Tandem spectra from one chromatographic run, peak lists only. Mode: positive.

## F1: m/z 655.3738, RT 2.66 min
337.023 2
393.087 3
394.091 2
525.180 5
526.183 10
581.243 12
582.246 30
637.306 9
638.308 100
639.319 2

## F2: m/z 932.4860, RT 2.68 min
581.241 10
637.305 100
654.331 54
932.479 15

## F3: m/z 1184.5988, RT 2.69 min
119.085 2
397.201 5
411.181 2
531.274 100
548.300 11
637.305 13
654.332 5
1184.601 64

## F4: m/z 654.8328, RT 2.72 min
337.024 4
393.087 4
469.119 2
525.181 13
581.243 45
582.245 7
637.306 100
638.311 24

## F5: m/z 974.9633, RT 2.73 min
581.221 2
581.236 5
581.262 3
637.296 70
637.324 44
638.340 3
644.325 5
654.300 3
654.329 36
654.352 9
659.240 3
659.271 19
659.292 46
660.297 5
912.886 6
938.600 2
966.467 10
974.960 100

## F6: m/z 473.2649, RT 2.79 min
59.063 19
88.108 1
103.087 1
293.233 1
301.147 4
315.224 1
324.325 4
413.263 16
413.292 6
414.268 3
415.272 1
429.359 1
473.263 100

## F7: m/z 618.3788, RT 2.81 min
88.077 1
88.113 23
119.088 1
337.234 2
338.238 2
339.249 3
340.254 3
397.194 1
531.277 6
558.355 1
618.370 100

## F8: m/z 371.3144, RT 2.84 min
57.073 6
59.063 53
71.090 3
88.108 5
88.115 5
101.062 6
111.042 6
129.056 46
136.112 4
147.057 10
147.070 7
149.133 13
159.019 9
164.953 12
166.959 14
249.035 6
259.194 25
266.988 6
267.012 41
268.260 12
268.964 6
268.979 38
336.296 7
336.307 10
336.315 17
353.213 7
354.343 100
355.062 17

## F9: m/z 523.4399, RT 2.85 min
93.070 2
104.107 2
132.138 3
133.095 3
184.073 9
185.079 5
189.163 2
223.165 2
231.181 3
237.193 2
265.220 2
357.274 3
405.336 2
451.393 3
459.418 2
463.215 7
465.248 2
469.400 21
470.403 15
487.407 11
487.427 10
488.414 6
505.359 2
505.425 59
506.351 7
506.400 2
506.429 24
523.437 100

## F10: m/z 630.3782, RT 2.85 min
100.112 10
119.083 5
177.085 1
235.149 1
263.124 3
279.223 2
307.112 1
355.063 1
373.100 1
397.198 5
411.186 2
473.309 1
504.984 1
510.275 2
526.262 1
527.226 4
527.267 1
531.268 31
532.373 2
595.484 2
613.469 1
628.389 1
630.379 100

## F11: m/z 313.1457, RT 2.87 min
57.077 3
65.039 2
91.056 71
95.087 4
121.021 2
128.954 2
149.022 100
205.087 42
239.068 7
239.076 2
255.190 3
268.157 3
281.249 7
295.194 2
296.202 10
313.145 95

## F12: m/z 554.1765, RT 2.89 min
207.031 7
223.063 24
266.999 17
281.050 22
297.081 7
341.018 4
355.070 65
371.101 100
445.123 3
519.138 5
537.149 10
554.173 30

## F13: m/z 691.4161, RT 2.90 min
301.141 25
413.267 100
631.346 2
691.414 39

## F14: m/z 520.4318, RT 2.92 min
104.107 3
123.119 3
147.064 5
163.141 4
184.071 16
223.161 8
239.160 3
251.195 3
279.239 10
281.046 3
281.063 4
281.229 3
282.056 8
304.225 3
327.953 3
347.258 5
414.263 3
415.315 3
416.049 3
449.375 3
467.390 14
467.416 4
485.406 36
502.340 8
503.250 3
503.311 8
503.409 100
504.111 3

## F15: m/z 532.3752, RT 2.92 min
104.106 2
119.085 100
120.088 35
129.054 2
133.065 20
134.068 7
135.080 3
235.154 5
236.146 4
236.159 3
238.162 2
244.103 4
263.126 12
264.130 7
307.117 5
308.117 6
382.204 3
397.197 5
397.214 4
398.202 23
411.186 7
412.182 17
429.083 2
473.296 42
530.577 3
532.373 88

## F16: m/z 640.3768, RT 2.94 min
59.062 1
101.109 3
102.127 16
483.202 1
539.249 4
543.070 2
580.316 1
623.300 1
623.476 1
640.378 100

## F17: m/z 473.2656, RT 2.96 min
59.063 16
88.113 1
301.145 2
406.330 1
413.264 15
413.281 2
414.254 1
414.278 1
430.286 2
471.733 1
473.264 100

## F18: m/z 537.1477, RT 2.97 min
73.046 3
104.104 2
207.038 8
211.017 10
215.084 2
223.067 17
229.032 10
267.000 20
274.989 2
281.053 13
297.082 3
341.025 3
355.072 73
371.101 100
477.256 4
481.157 34
519.120 2
537.155 19

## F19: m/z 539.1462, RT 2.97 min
107.049 12
131.083 24
159.082 100
175.016 19
175.024 9
184.073 22
207.038 10
223.065 8
231.073 17
253.116 17
253.134 11
261.106 20
268.996 18
283.043 15
355.067 34
357.066 27
371.103 17
372.099 26
373.100 79
373.126 9
453.243 15
483.145 13
483.185 36
483.222 36
486.402 10
521.367 13
521.419 39
522.428 13

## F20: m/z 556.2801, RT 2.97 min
73.047 2
159.080 3
207.032 7
208.031 2
209.030 4
223.063 22
224.064 7
225.060 13
267.000 8
267.999 4
268.996 13
281.051 10
282.052 6
283.051 15
297.084 3
299.079 4
343.010 2
355.069 23
356.073 16
357.068 65
371.099 38
372.100 26
373.101 100
431.088 3
447.118 4
521.141 8
539.148 16
539.258 22

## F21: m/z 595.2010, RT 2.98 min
59.062 24
256.965 1
279.238 2
317.116 3
321.280 1
391.359 1
405.371 1
541.484 1
554.255 1
559.469 4
559.483 2
560.475 10
560.516 1
577.467 1
577.483 3
578.482 5
578.508 1
593.391 1
593.552 1
595.202 100

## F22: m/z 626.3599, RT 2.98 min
88.112 17
163.078 1
167.069 5
167.081 1
348.308 2
413.275 1
433.363 50
566.368 9
590.503 1
591.453 4
591.501 1
609.400 37
609.470 2
626.360 100

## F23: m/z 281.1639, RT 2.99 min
121.028 4
122.033 4
123.034 3
149.023 56
150.027 86
151.028 100
205.087 3
206.089 6
207.090 17
248.990 5
265.018 6
281.165 27

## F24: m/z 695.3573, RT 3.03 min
59.063 5
355.211 1
413.266 4
415.266 1
553.262 1
579.535 2
580.538 16
635.281 1
635.376 1
635.456 10
637.366 3
657.438 1
659.457 1
695.361 100

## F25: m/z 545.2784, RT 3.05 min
183.040 16
229.002 30
379.107 11
435.167 100
545.278 58

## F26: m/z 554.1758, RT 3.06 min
207.031 8
223.061 25
266.999 17
281.052 17
297.082 5
341.020 4
355.069 60
371.101 100
519.130 3
519.152 3
537.153 12
554.176 28

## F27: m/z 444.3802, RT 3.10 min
59.063 23
88.117 3
95.085 2
107.095 1
139.110 2
149.018 1
185.120 4
267.277 2
307.292 4
310.216 12
311.290 3
324.234 7
363.279 4
363.362 8
381.357 3
381.377 18
384.251 4
391.366 8
395.320 3
395.348 2
409.368 12
427.377 2
427.389 4
444.381 100

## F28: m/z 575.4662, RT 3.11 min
59.063 2
119.085 1
149.024 9
150.026 4
161.131 3
205.083 7
206.088 6
279.159 19
279.231 1
280.161 19
315.270 2
385.340 2
385.952 1
389.340 1
403.364 1
413.257 2
413.343 2
441.368 2
443.348 1
463.997 2
475.397 2
480.032 1
515.353 2
521.447 1
539.452 3
540.452 1
557.456 22
575.467 100

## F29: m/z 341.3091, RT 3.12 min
59.061 2
59.070 3
85.063 4
117.018 2
119.082 2
152.058 14
153.068 3
165.065 3
165.075 3
182.074 4
211.166 4
229.033 3
229.044 4
281.238 17
281.257 5
323.225 100
341.308 34

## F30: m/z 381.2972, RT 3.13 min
102.130 16
103.085 3
103.131 7
123.118 2
149.023 4
209.134 3
251.043 1
280.167 1
321.214 2
323.225 8
345.313 3
363.320 3
363.341 3
363.356 2
381.294 100

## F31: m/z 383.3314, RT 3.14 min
81.067 2
301.141 33
323.226 87
324.223 2
341.239 4
383.328 100

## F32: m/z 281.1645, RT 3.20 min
67.052 2
121.031 5
122.032 3
123.033 4
149.022 59
150.026 87
151.028 100
205.087 4
206.091 9
207.091 17
245.218 3
281.166 26

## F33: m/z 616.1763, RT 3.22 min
281.244 1
300.262 1
318.278 1
497.135 1
498.160 1
498.269 1
543.154 1
557.166 10
580.506 1
599.504 1
599.536 1
616.175 100

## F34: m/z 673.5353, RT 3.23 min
329.243 100
367.282 21
389.265 5
613.501 3
673.536 82

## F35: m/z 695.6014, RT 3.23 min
350.309 3
351.309 100
580.537 27
635.456 3
695.601 44

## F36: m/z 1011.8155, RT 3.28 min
309.206 2
620.492 5
621.433 6
621.501 3
653.516 3
667.517 84
727.445 3
727.517 2
727.552 7
951.567 6
951.636 5
951.700 12
951.735 6
951.780 6
1008.383 2
1011.806 100

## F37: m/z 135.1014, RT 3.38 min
73.066 96
89.061 39
98.976 2
117.093 11
117.104 3
135.100 100

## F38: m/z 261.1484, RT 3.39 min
98.974 67
98.983 38
99.980 85
140.002 100
140.966 27
141.007 55
141.040 9
159.029 39
159.996 44
160.005 10
160.042 39
200.029 11
226.142 46

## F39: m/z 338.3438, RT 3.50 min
55.056 1
59.062 40
60.059 3
60.066 9
60.085 9
83.085 2
95.089 1
96.089 1
101.064 3
109.096 4
125.098 2
128.110 1
137.102 2
139.108 1
142.121 1
149.023 8
149.127 2
149.137 4
158.991 2
181.156 2
198.188 1
247.245 1
256.267 5
279.157 6
303.306 4
320.321 2
321.310 18
338.342 100

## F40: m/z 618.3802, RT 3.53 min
88.113 16
129.057 1
337.232 1
339.339 1
340.348 2
357.070 1
441.313 3
531.262 1
558.156 1
558.329 1
559.153 1
559.163 3
559.203 1
562.258 3
583.385 1
600.428 1
600.459 1
601.078 1
601.459 1
601.520 1
601.551 1
616.401 1
616.510 1
618.377 100

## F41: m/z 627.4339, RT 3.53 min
59.064 6
97.074 3
237.126 1
301.142 7
348.976 1
349.242 2
349.286 1
413.268 10
475.350 1
507.335 3
528.484 2
545.179 1
567.291 1
567.372 3
567.387 3
591.394 2
595.417 1
595.451 1
609.481 2
610.478 2
627.437 100

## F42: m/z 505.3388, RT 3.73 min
59.062 14
104.994 1
115.081 1
115.089 1
119.084 1
133.063 2
133.072 1
149.019 3
167.030 1
193.051 1
211.101 1
325.217 1
338.209 1
392.290 3
400.994 1
423.332 2
429.372 1
445.000 1
447.298 1
447.360 1
447.389 2
469.397 1
470.346 1
487.408 2
487.447 1
488.292 2
496.897 1
505.340 100

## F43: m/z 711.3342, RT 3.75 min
59.061 5
136.070 2
197.078 2
266.977 12
321.163 2
413.258 6
433.371 1
537.007 4
538.024 6
583.080 3
599.032 2
600.035 5
609.126 3
609.150 2
615.151 1
616.088 3
649.195 1
651.038 2
651.090 1
651.175 2
651.299 2
651.337 5
651.370 5
651.515 1
652.369 1
676.106 4
694.111 3
711.333 100

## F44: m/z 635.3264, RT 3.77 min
59.062 1
163.110 2
215.145 1
219.173 3
223.051 1
241.198 1
271.202 1
279.115 1
297.125 1
305.037 1
335.172 1
355.209 1
361.097 2
417.164 1
467.138 5
523.200 13
579.262 18
618.430 1
635.324 100

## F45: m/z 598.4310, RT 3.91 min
88.113 2
125.091 2
219.176 3
263.230 2
355.081 2
405.372 100
419.400 3
429.365 7
447.376 3
470.390 2
471.378 4
501.402 3
509.365 2
517.490 3
527.484 20
527.525 5
545.390 11
545.493 40
563.479 6
563.504 27
563.536 3
581.405 11
581.511 45

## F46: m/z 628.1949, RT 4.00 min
207.032 5
223.063 23
241.073 4
266.999 15
281.051 16
297.082 8
341.018 15
355.070 83
371.101 100
389.111 3
429.090 15
445.120 28
593.157 9
611.169 6
628.194 84

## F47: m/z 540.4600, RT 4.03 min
102.127 28
207.031 6
209.027 7
223.064 17
224.061 10
225.060 13
261.106 2
281.053 14
282.048 9
283.050 18
297.078 5
299.071 8
301.061 5
433.067 2
469.374 2
469.399 3
473.409 2
480.288 2
487.421 6
505.420 2
505.442 5
523.119 21
523.355 5
523.400 5
523.430 7
523.455 3
523.489 3
540.456 100

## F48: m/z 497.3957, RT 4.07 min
59.062 22
62.984 3
83.088 3
86.101 3
104.103 13
107.048 4
184.073 55
185.078 16
302.140 10
303.136 5
314.277 7
377.122 52
413.262 19
414.263 25
415.265 100
437.298 4
443.386 6
453.266 22
462.394 27
479.324 24
480.374 4
480.397 9
480.412 13
480.444 2
497.395 89

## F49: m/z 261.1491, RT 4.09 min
98.976 100
99.980 19
139.997 18
141.008 14
149.024 16
158.995 13
159.032 27
159.997 13
160.037 26
200.055 4
244.114 32

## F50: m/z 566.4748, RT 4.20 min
88.112 10
135.114 2
161.135 3
287.277 3
369.352 100
513.434 2
531.442 4
548.364 3
548.392 10
549.450 3

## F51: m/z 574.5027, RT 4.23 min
149.022 45
167.142 2
205.084 36
279.159 100
279.229 4
296.183 6
297.284 2
325.315 3
401.415 9
419.423 22
437.433 55
465.424 31
521.453 10
539.432 4
539.466 25
557.471 80

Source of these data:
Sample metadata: method: positive mode QTOF; run type: pooled QC
Study: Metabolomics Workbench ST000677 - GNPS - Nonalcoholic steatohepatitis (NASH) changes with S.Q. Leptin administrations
